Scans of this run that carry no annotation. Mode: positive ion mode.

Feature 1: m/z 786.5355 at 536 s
minor at m/z 184.023, 216.925, 226.953, 361.242, 504.280, 505.277, 526.249, 527.240, 527.270, 528.253, 783.494, 784.516, 786.533.
major at m/z 148.003, 184.073, 486.264, 487.267.

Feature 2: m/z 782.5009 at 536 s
minor at m/z 185.065, 216.917, 265.248, 599.489, 722.539.
major at m/z 146.976, 148.002, 184.073, 200.953, 226.954, 486.267, 487.254, 504.286, 526.254, 527.260, 661.488, 723.492, 782.498.

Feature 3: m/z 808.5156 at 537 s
minor at m/z 185.076, 200.947, 216.920, 226.953, 332.820, 433.284, 433.320, 434.306, 625.511, 627.534.
major at m/z 146.981, 184.073, 415.294, 416.302, 526.262, 527.253, 528.255, 808.515.

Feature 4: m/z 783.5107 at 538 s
minor at m/z 361.244, 527.215, 577.529, 662.495, 722.537, 768.536.
major at m/z 146.980, 148.004, 184.072, 185.078, 216.919, 486.187, 486.262, 487.257, 504.279, 526.251, 527.269, 783.508.

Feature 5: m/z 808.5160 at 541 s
minor at m/z 146.981, 184.026, 200.957, 216.924, 287.028, 338.962, 342.873, 402.824, 412.846, 478.850, 526.199, 527.265, 627.530, 751.530.
major at m/z 184.075, 226.949, 526.252, 808.521.

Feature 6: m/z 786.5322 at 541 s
minor at m/z 185.078, 200.955, 216.921, 226.948, 488.266, 504.275, 782.513, 783.486, 784.508, 786.536.
major at m/z 148.003, 184.072, 486.263, 487.264, 526.253, 661.522, 783.172, 784.175.

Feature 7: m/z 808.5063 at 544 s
minor at m/z 146.970, 158.968, 216.918, 226.903, 226.947, 284.905, 336.931, 352.901, 402.821, 410.865, 420.883, 527.258, 749.504, 751.516, 806.483.
major at m/z 184.075, 526.257, 808.513.

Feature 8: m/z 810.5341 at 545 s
minor at m/z 158.957, 176.056, 200.950, 218.920, 254.823, 334.827, 402.830, 627.527, 751.550, 808.359.
major at m/z 146.982, 184.073, 216.924, 226.944, 526.254, 527.264, 528.246, 808.513.

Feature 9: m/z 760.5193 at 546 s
minor at m/z 146.979, 200.953, 218.920, 339.288, 361.243, 362.918, 464.293, 488.269, 504.243, 760.527.
major at m/z 148.002, 158.965, 184.070, 216.921, 226.949, 352.891, 486.262, 487.259.

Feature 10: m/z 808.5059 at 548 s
major at m/z 184.071, 216.920, 218.923, 226.956, 284.914, 336.925, 342.868, 352.896, 400.820, 402.823, 410.857, 412.853, 420.882, 526.264, 527.275, 528.246, 625.516, 627.517.

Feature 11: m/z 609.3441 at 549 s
minor at m/z 158.963, 208.888, 226.950, 233.079, 270.984, 283.227, 301.099, 333.206, 336.924, 341.262, 427.230, 474.940.
major at m/z 200.953, 216.926, 218.921, 283.263, 607.327, 609.342.

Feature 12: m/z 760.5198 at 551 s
minor at m/z 158.935, 200.927, 206.879, 294.927, 464.283, 486.163, 505.286, 506.282.
major at m/z 148.006, 158.963, 184.073, 216.923, 218.915, 226.954, 352.903, 362.922, 486.256, 487.271.

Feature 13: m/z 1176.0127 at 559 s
minor at m/z 409.340, 425.268, 448.348, 791.668, 792.659.
major at m/z 407.250, 407.326, 408.331, 425.339, 426.341.

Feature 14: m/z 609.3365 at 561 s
minor at m/z 162.050, 203.001, 206.901, 216.920, 225.115, 255.231, 276.182, 283.220, 284.281, 289.082, 336.924, 607.320.
major at m/z 200.951, 208.893, 218.918, 226.952, 283.258, 609.342.

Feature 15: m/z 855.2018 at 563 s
minor at m/z 158.967, 199.018, 200.949, 218.927, 232.895, 256.813, 268.839, 312.045, 354.958, 357.058, 472.357, 560.498, 614.823, 737.484.
major at m/z 184.071, 216.925, 226.950, 855.212.

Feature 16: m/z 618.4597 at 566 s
minor at m/z 158.960, 216.924, 218.920, 226.949, 312.300, 393.973, 413.949, 413.985, 455.977, 475.995, 477.987, 558.015, 560.312, 560.376.
major at m/z 540.003, 560.495, 561.503, 562.507.

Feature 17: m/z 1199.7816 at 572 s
minor at m/z 216.930, 226.950, 453.930, 488.846, 588.750, 760.846, 803.935, 1197.738.
major at m/z 1199.772.

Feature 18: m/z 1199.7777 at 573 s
minor at m/z 192.916, 226.920, 226.958, 276.958, 654.742, 666.774, 726.798, 790.832, 808.530, 813.047, 1197.723.
major at m/z 1199.772.

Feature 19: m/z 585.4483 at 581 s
minor at m/z 158.966, 163.004, 166.069, 176.069, 180.901, 190.922, 200.950, 208.890, 216.928, 226.949, 255.017, 265.966, 269.056, 529.313, 529.385, 530.384, 541.447.
major at m/z 585.447.

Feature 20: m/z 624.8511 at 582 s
minor at m/z 218.923, 290.930, 294.931, 413.968, 415.967, 455.998, 475.978, 477.966, 539.957, 541.004, 558.020, 621.886.
major at m/z 158.963, 216.925, 226.950, 540.001, 622.030, 623.031.

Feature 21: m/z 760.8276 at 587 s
minor at m/z 184.076, 200.942, 206.877, 217.936, 352.852, 354.898, 362.930, 422.892, 430.896, 606.761, 691.507.
major at m/z 158.963, 216.921, 218.917, 226.951, 294.931, 352.895, 420.882.

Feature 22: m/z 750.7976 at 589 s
minor at m/z 148.935, 200.945, 208.890, 270.983, 294.935, 342.866, 354.869, 412.843, 420.885, 478.846.
major at m/z 158.962, 216.891, 216.922, 218.919, 226.912, 226.951, 352.897, 410.843.

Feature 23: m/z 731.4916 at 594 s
minor at m/z 158.961, 216.922, 226.951, 685.430, 686.276, 687.262, 689.431.
major at m/z 686.441, 687.441, 688.442.

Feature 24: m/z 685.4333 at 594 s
major at m/z 685.433.

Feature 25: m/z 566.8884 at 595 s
minor at m/z 162.046, 172.987, 198.863, 201.037, 217.090, 227.940, 227.957, 229.056, 310.318, 564.347, 564.622, 565.268.
major at m/z 158.962, 226.915, 226.950, 264.263.

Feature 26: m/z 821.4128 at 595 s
minor at m/z 226.909, 227.955, 352.887, 478.823.
major at m/z 157.082, 158.953, 206.893, 216.881, 216.923, 218.923, 226.952, 284.912, 342.864, 420.891, 685.289, 685.429, 686.434, 687.440.

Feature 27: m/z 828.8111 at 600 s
minor at m/z 148.936, 200.949, 206.894, 270.975, 284.897, 285.008, 354.894, 430.906, 488.887.
major at m/z 158.963, 216.922, 218.918, 226.950, 294.937, 352.894, 362.929, 420.889, 422.880.

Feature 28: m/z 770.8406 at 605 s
minor at m/z 216.928, 226.880, 228.945, 294.937, 430.897.
major at m/z 158.965, 226.951, 362.924.

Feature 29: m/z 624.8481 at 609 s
minor at m/z 148.942, 176.068, 200.954, 226.906, 294.940, 331.954, 351.956, 353.957, 456.007, 477.998, 622.944.
major at m/z 158.963, 216.924, 218.918, 226.950, 539.999, 622.031, 623.029.

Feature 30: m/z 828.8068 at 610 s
minor at m/z 158.969, 184.076, 216.885, 270.975, 294.938, 301.150, 354.889, 422.885, 430.898, 826.537.
major at m/z 216.922, 218.919, 226.949, 352.895, 362.921, 420.872, 420.897, 488.880.

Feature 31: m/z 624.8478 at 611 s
minor at m/z 146.969, 162.045, 200.951, 333.931, 413.986, 416.989, 455.982, 475.992, 477.986, 557.990, 558.034.
major at m/z 158.964, 216.921, 218.913, 226.949, 540.000, 622.030, 623.026.

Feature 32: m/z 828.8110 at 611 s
minor at m/z 175.034, 176.067, 216.882, 227.956, 298.019, 393.203, 418.979, 422.882.
major at m/z 158.963, 216.920, 218.916, 226.902, 226.949, 352.897, 354.890, 362.923, 420.888, 430.909.

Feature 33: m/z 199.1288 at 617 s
minor at m/z 138.057, 153.048, 155.023, 169.036, 169.079, 170.079, 183.099.
major at m/z 181.115, 182.118.

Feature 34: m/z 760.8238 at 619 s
minor at m/z 176.066, 270.991, 286.915, 294.941, 352.826, 352.881, 354.898, 362.848, 362.921, 420.844, 420.884, 422.885.
major at m/z 158.966, 200.954, 216.921, 218.918, 226.908, 226.949.

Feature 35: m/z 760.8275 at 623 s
minor at m/z 175.035, 216.864, 227.959, 270.970, 282.975, 284.906, 294.939, 311.022, 354.890, 362.927, 420.874, 488.849, 744.861.
major at m/z 158.962, 216.922, 218.920, 226.952, 352.888.

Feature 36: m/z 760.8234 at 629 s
minor at m/z 184.073, 200.956, 216.855, 226.892, 227.947, 268.965, 270.978, 352.891, 353.874, 353.993, 354.892, 362.920, 420.868.
major at m/z 158.964, 216.920, 218.911, 226.951, 294.949.

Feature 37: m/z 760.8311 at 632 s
minor at m/z 184.986, 200.952, 270.971, 282.988, 284.900, 286.955, 294.943, 336.944, 352.837, 354.896, 362.917, 420.844.
major at m/z 158.961, 216.924, 218.917, 226.952, 352.902, 420.884.

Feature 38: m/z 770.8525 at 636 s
minor at m/z 158.939, 227.955, 294.932, 430.911.
major at m/z 158.962, 226.951, 362.927.

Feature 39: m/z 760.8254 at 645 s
minor at m/z 200.952, 216.879, 227.948, 270.970, 284.907, 338.949, 342.086, 352.894, 362.885, 362.935, 430.923, 695.547.
major at m/z 158.961, 216.919, 218.918, 226.951, 294.931, 354.898.

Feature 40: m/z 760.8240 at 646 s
minor at m/z 176.064, 190.976, 216.881, 217.071, 226.854, 250.101, 270.978, 285.936, 294.919, 354.895, 362.924, 420.889.
major at m/z 158.965, 200.952, 216.923, 218.918, 226.952, 352.900.

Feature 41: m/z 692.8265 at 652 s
minor at m/z 148.939, 161.111, 176.068, 270.979, 294.930, 315.008, 325.202, 352.904, 353.886, 412.349, 420.877, 477.164, 689.488.
major at m/z 158.961, 200.942, 216.921, 218.913, 226.946.

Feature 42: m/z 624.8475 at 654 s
minor at m/z 161.025, 162.049, 200.942, 218.917, 264.262, 294.953, 329.961, 352.889.
major at m/z 158.963, 216.923, 226.949, 477.965, 477.993, 540.018, 558.009, 622.024, 622.979, 623.031.

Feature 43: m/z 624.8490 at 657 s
minor at m/z 158.941, 200.940, 228.951, 270.983, 294.932, 352.886, 393.973, 413.979, 475.998, 477.990, 558.012, 623.034, 623.344.
major at m/z 158.962, 216.919, 226.951, 539.992, 622.029.

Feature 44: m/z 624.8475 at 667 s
minor at m/z 176.068, 200.952, 294.937, 356.074, 413.944, 455.976, 478.015, 539.917, 558.014.
major at m/z 158.965, 216.922, 218.917, 226.947, 540.007, 621.903, 621.951, 622.031, 623.048.

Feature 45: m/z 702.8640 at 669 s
minor at m/z 227.954, 228.957, 294.938, 430.918.
major at m/z 158.964, 226.952, 362.922.

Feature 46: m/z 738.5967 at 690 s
minor at m/z 194.087, 216.923, 226.925, 227.955, 266.984, 270.980, 309.238, 362.938, 469.216, 671.524, 674.581.
major at m/z 158.962, 200.952, 226.953, 670.499, 670.615, 671.609, 672.618.

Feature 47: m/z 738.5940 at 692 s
minor at m/z 158.956, 162.048, 176.067, 312.042, 327.005, 329.236, 468.989, 670.440, 671.489, 674.556.
major at m/z 226.948, 270.981, 670.605, 671.609, 672.606.

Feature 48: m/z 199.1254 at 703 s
minor at m/z 97.069, 153.055, 154.040, 154.151, 155.031, 165.068, 170.093, 184.120.
major at m/z 169.080, 181.116, 182.102.

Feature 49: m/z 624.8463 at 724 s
minor at m/z 216.889, 228.963, 270.972, 284.906, 294.926, 541.021, 621.860.
major at m/z 158.964, 216.917, 218.921, 226.949, 393.976, 477.993, 539.977, 540.011, 621.956, 622.024, 623.034.

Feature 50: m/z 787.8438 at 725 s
minor at m/z 107.958, 135.000, 156.992, 176.068, 200.952, 294.928, 313.004, 380.942, 464.892, 720.639.
major at m/z 158.963, 216.923, 226.951, 243.943, 270.974, 312.038, 362.932, 447.903.

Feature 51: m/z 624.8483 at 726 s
minor at m/z 107.960, 134.999, 158.907, 352.895, 475.969, 477.977, 541.025, 558.016, 621.922.
major at m/z 158.964, 200.954, 216.924, 218.920, 226.949, 393.961, 540.004, 622.026, 623.012.

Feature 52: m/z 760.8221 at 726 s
minor at m/z 135.002, 176.067, 200.949, 216.856, 270.981, 280.992, 354.882, 362.919, 420.873, 430.902, 690.650.
major at m/z 158.965, 184.074, 216.920, 218.916, 226.949, 294.939, 352.894.

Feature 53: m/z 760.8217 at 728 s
minor at m/z 135.006, 159.960, 176.065, 200.951, 216.883, 227.955, 270.947, 295.939, 353.901, 354.891, 420.887.
major at m/z 158.963, 184.072, 216.923, 218.919, 226.951, 294.938, 352.890.

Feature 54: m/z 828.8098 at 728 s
minor at m/z 107.967, 227.951, 270.977, 284.909, 286.043, 354.892, 488.864, 642.517.
major at m/z 158.960, 184.072, 200.957, 216.921, 218.924, 226.953, 294.934, 352.889, 362.912, 420.879.

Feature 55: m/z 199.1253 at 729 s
minor at m/z 107.088, 123.038, 148.974, 153.047, 156.036, 169.029, 171.080, 171.107, 183.106.
major at m/z 169.077, 181.114, 182.116.

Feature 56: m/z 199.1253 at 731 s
minor at m/z 97.078, 123.025, 150.973, 153.046, 154.054, 155.034, 156.027, 170.037, 171.073, 183.117.
major at m/z 148.975, 169.045, 169.077, 181.113, 182.115.

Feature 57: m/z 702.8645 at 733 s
minor at m/z 227.957, 294.937, 430.916.
major at m/z 158.964, 226.951, 362.922.

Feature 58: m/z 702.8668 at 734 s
minor at m/z 227.953, 294.936, 430.911.
major at m/z 158.964, 226.951, 362.927.

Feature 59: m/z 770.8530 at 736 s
minor at m/z 227.956, 294.938, 430.913.
major at m/z 158.964, 226.951, 362.924.

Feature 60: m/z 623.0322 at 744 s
minor at m/z 274.940, 287.951, 291.937, 395.971, 457.974, 539.897.
major at m/z 331.954, 351.957, 393.971, 413.980, 415.973, 455.985, 475.993, 477.990, 540.004, 541.001, 558.018, 623.029.

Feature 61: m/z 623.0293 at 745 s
minor at m/z 125.991, 269.937, 289.942, 290.925, 331.952, 333.947.
major at m/z 351.957, 393.970, 413.975, 415.964, 455.985, 457.983, 475.984, 477.989, 540.004, 541.008, 558.014, 623.032.

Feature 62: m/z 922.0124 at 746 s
minor at m/z 158.963, 235.871, 301.104, 301.152, 763.061, 782.506.
major at m/z 922.016.

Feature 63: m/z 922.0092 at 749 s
minor at m/z 101.053, 104.108, 216.927, 248.904, 266.907, 302.150, 356.809, 608.778, 622.030, 623.026, 752.488, 789.987.
major at m/z 301.129, 301.144, 922.013.

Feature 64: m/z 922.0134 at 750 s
minor at m/z 214.885, 229.897, 266.915, 302.107, 303.141, 622.027, 677.986, 705.993, 712.597, 790.017, 886.691.
major at m/z 301.137, 922.018.

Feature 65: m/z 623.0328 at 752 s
minor at m/z 125.991, 287.947, 289.944, 291.940, 457.979, 478.985.
major at m/z 331.952, 351.960, 393.968, 413.976, 415.971, 455.988, 475.992, 477.991, 540.009, 541.010, 558.016, 623.034.

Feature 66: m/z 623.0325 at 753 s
minor at m/z 269.937, 287.948, 289.942, 351.960, 457.982, 478.987, 559.017.
major at m/z 331.949, 393.969, 413.977, 415.973, 455.987, 475.995, 477.988, 540.006, 541.011, 558.018, 623.032.

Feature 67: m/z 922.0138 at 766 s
minor at m/z 193.045, 301.142, 302.139, 305.224, 331.919, 558.321, 621.995, 641.011, 644.021, 677.978, 694.680, 711.940, 789.896, 789.986, 790.974.
major at m/z 922.017.

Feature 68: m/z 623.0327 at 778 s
minor at m/z 289.942, 291.934, 351.959, 353.957, 373.966, 395.959, 457.984.
major at m/z 331.953, 393.967, 413.975, 415.969, 455.988, 475.994, 477.988, 540.006, 541.011, 558.017, 623.031.

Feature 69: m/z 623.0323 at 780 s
minor at m/z 125.991, 269.936, 289.943, 351.959, 373.962, 457.984, 478.978.
major at m/z 331.948, 393.970, 413.976, 415.970, 455.987, 475.993, 477.988, 540.006, 541.009, 558.017, 623.031.

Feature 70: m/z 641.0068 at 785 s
major at m/z 396.886, 414.249, 602.031.

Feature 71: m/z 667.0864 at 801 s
minor at m/z 415.954, 477.993, 539.952, 624.020.
major at m/z 540.011, 622.030, 623.017.

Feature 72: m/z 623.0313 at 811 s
minor at m/z 287.946, 289.941, 290.928, 373.962, 457.985, 559.025.
major at m/z 331.955, 351.958, 393.969, 413.976, 415.972, 455.987, 475.994, 477.989, 540.007, 541.009, 558.018, 623.032.

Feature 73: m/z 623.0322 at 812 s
minor at m/z 287.945, 289.944, 291.938, 395.964, 457.987, 478.985.
major at m/z 331.953, 351.959, 393.969, 413.976, 415.974, 455.987, 475.993, 477.988, 540.006, 541.009, 558.016, 623.032.

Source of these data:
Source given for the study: animalia
Acquired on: maXis
Preparation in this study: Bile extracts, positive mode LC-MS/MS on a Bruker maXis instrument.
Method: positive mode LC-MS/MS, maXis
Material: bile
Study: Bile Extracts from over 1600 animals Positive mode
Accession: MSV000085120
